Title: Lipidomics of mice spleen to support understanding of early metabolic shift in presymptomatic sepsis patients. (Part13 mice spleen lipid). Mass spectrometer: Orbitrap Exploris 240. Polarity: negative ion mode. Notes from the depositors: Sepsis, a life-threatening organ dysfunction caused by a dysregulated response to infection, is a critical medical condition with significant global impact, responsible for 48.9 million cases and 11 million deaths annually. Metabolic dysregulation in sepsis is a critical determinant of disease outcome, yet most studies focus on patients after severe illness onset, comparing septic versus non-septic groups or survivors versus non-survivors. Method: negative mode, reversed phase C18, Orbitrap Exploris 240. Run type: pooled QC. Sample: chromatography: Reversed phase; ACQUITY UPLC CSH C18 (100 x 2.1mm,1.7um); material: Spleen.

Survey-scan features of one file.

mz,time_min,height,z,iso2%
893.155,13.58,9.7e6,1,79
875.145,13.59,6.6e7,1,71
1011.200,13.60,5.1e7,1,84
1190.282,13.61,7.6e6,1,108
203.087,13.61,3.5e6,-,-
778.575,13.61,3.4e6,1,-
1200.287,13.61,3.3e6,1,64
925.662,13.61,3.1e6,1,17
1173.291,13.62,4.5e8,1,-
239.060,13.62,1.6e8,-,-
223.028,13.62,1.5e8,-,-
313.078,13.62,8.0e7,1,13
857.675,13.62,2.9e7,1,17
1165.262,13.62,2.2e7,1,58
240.059,13.62,2.0e7,1,5
224.027,13.62,1.9e7,1,7
241.056,13.62,1.7e7,-,-
297.047,13.62,1.6e7,-,-
225.025,13.62,1.6e7,-,-
1164.265,13.62,1.5e7,-,-
202.079,13.62,1.3e7,1,-
1163.267,13.62,1.3e7,-,-
387.097,13.62,1.1e7,1,18
1243.269,13.62,7.5e6,1,57
1241.276,13.62,4.9e6,1,-
1174.116,13.62,3.2e6,1,55
1175.183,13.63,1.5e7,1,-
1086.129,13.63,9.4e6,1,73
1085.128,13.63,8.5e6,-,-
1115.212,13.65,6.1e7,1,109
1025.161,13.65,3.6e7,1,92
815.178,13.65,2.7e7,1,67
743.139,13.65,1.6e7,1,55
831.659,13.65,8.6e6,1,16
593.122,13.65,4.5e6,-,-
1097.200,13.65,4.3e6,1,104
905.228,13.65,4.2e6,1,86
861.182,13.65,3.1e6,1,55
1229.205,13.68,5.0e6,1,103
1161.227,13.69,6.0e6,1,63
1159.237,13.69,3.9e6,1,-
1277.100,13.71,3.7e6,1,-
639.127,13.77,8.2e6,1,42
1019.221,13.77,4.0e6,1,75
815.178,13.78,3.9e7,1,64
593.122,13.78,2.2e7,1,39
905.228,13.78,2.2e7,1,78
743.139,13.78,8.6e6,1,60
941.205,13.78,5.0e6,1,109
968.226,13.78,3.1e6,1,74
949.163,13.82,3.1e6,-,-
950.164,13.82,3.0e6,1,49
965.195,13.85,3.0e7,1,87
1055.245,13.85,1.3e7,1,93
875.145,13.85,8.7e6,1,74
1235.144,13.85,7.9e6,1,-
1169.238,13.85,3.4e6,1,96
1093.220,13.85,3.1e6,1,57
854.672,13.86,1.4e7,1,19
828.657,13.88,5.3e6,1,16
690.604,13.91,1.1e7,1,15
1247.310,13.94,3.3e8,1,-
313.078,13.94,6.7e7,1,13
239.060,13.94,6.2e7,-,-
743.139,13.94,5.5e7,1,53
965.195,13.94,4.0e7,1,85
1055.245,13.94,3.8e7,1,104
1239.279,13.94,2.6e7,1,64
1238.281,13.94,2.0e7,-,-
1237.280,13.94,1.6e7,-,-
1265.301,13.94,1.4e7,1,58
202.079,13.94,1.1e7,1,-
1264.297,13.94,9.7e6,-,-
225.025,13.94,9.0e6,-,-
875.144,13.94,8.9e6,1,71
387.097,13.94,7.4e6,1,27
1317.287,13.94,6.3e6,1,58
1315.294,13.94,5.2e6,1,-
951.233,13.94,4.1e6,1,64
1037.234,13.94,3.7e6,1,70
298.046,13.94,3.3e6,-,-
223.028,13.95,9.2e7,-,-
1026.162,13.95,3.1e7,1,53
1025.161,13.95,2.6e7,-,-
297.047,13.95,1.4e7,-,-
567.088,13.95,1.2e7,1,35
224.027,13.95,1.2e7,1,9
240.059,13.95,8.7e6,1,-
241.056,13.95,6.1e6,-,-
1099.200,13.95,5.8e6,1,-
1097.200,13.95,4.9e6,1,-
521.082,13.95,4.2e6,1,39
203.087,13.95,3.4e6,-,-
1115.212,13.96,6.0e7,1,106
1203.173,13.98,3.6e6,1,109
1266.227,13.99,3.5e6,1,89
1277.101,14.00,4.3e6,1,-
1157.167,14.02,7.6e6,1,106
1055.245,14.03,3.8e7,1,98
461.116,14.03,1.2e7,1,23
1085.128,14.05,1.2e7,1,99
507.121,14.05,5.3e6,1,26
1093.220,14.06,4.5e6,1,54
1092.222,14.06,4.0e6,-,-
1169.237,14.06,3.8e6,1,104
1091.222,14.06,3.4e6,-,-
789.144,14.07,5.2e6,1,59
1205.262,14.08,3.4e6,1,-
1115.212,14.12,2.5e7,1,105
1025.162,14.12,2.2e7,1,94
1205.261,14.18,1.0e7,1,-
1265.228,14.19,3.1e6,-,-
1354.192,14.20,3.2e6,1,80
1190.235,14.20,3.2e6,1,73
1025.252,14.21,3.4e6,1,79
1321.330,14.22,2.2e8,1,-
223.028,14.22,8.0e7,-,-
239.060,14.22,4.2e7,-,-
313.078,14.22,3.7e7,1,15
1313.299,14.22,1.8e7,1,65
1311.300,14.22,1.2e7,1,-
297.047,14.22,1.1e7,-,-
224.027,14.22,1.0e7,1,5
225.025,14.22,7.6e6,-,-
1338.319,14.22,7.4e6,1,-
387.097,14.22,6.7e6,1,19
1391.309,14.22,6.1e6,1,68
240.059,14.22,5.4e6,1,-
202.079,14.22,4.7e6,1,-
241.057,14.22,4.1e6,-,-
1389.314,14.22,3.5e6,1,-
859.690,14.24,7.0e6,1,17
682.591,14.38,5.3e6,1,38
692.620,14.39,2.3e7,1,13
709.610,14.39,3.0e6,1,16
856.688,14.41,7.5e6,1,19
666.604,14.41,4.4e6,1,13
1307.185,14.44,5.0e6,1,-
1188.251,14.44,4.2e6,1,87
1097.201,14.44,4.1e6,1,103
1217.134,14.45,6.8e6,1,-
1187.252,14.45,3.5e6,-,-
1395.349,14.46,1.6e8,1,-
223.028,14.46,7.3e7,-,-
239.060,14.46,3.5e7,-,-
313.078,14.46,1.9e7,1,14
1387.318,14.46,1.5e7,1,68
224.027,14.46,9.4e6,1,6
1385.320,14.46,8.2e6,1,-
297.047,14.46,7.2e6,-,-
225.025,14.46,7.1e6,-,-
1412.335,14.46,5.8e6,1,-
1465.328,14.46,4.6e6,1,68
240.059,14.46,4.3e6,-,-
202.079,14.46,3.8e6,1,-
241.056,14.46,3.7e6,-,-
387.097,14.46,3.6e6,1,19
1159.167,14.59,8.5e6,1,41
1157.167,14.59,7.2e6,-,-
1233.257,14.60,4.6e6,1,-
1293.225,14.67,3.8e6,1,-
1469.368,14.68,9.0e7,1,-
223.028,14.68,4.9e7,-,-
239.060,14.68,2.1e7,-,-
313.078,14.68,1.2e7,1,15
1461.337,14.68,9.7e6,1,76
224.027,14.68,7.0e6,1,6
297.047,14.68,5.2e6,-,-
225.025,14.68,4.7e6,-,-
1459.338,14.68,4.7e6,1,-
1486.353,14.68,3.4e6,1,-
1397.236,14.70,4.5e6,1,-
202.079,14.70,3.3e6,1,-
743.139,14.73,3.3e6,1,61
1187.251,14.85,7.5e6,1,-
1158.168,14.86,1.1e7,1,73
1157.168,14.86,9.7e6,-,-
1247.218,14.86,8.5e6,1,-
223.028,14.89,2.6e7,-,-
239.060,14.89,6.5e6,-,-
313.078,14.89,5.1e6,1,13
224.027,14.89,3.6e6,1,6
297.047,14.89,3.4e6,-,-
1338.269,14.90,4.1e6,1,84
694.635,14.91,5.1e6,1,14
1337.268,14.91,3.0e6,-,-
223.028,15.08,1.6e7,-,-
239.060,15.08,4.0e6,-,-
223.028,15.26,1.1e7,-,-
223.028,15.43,6.9e6,-,-
223.028,15.58,3.9e6,-,-
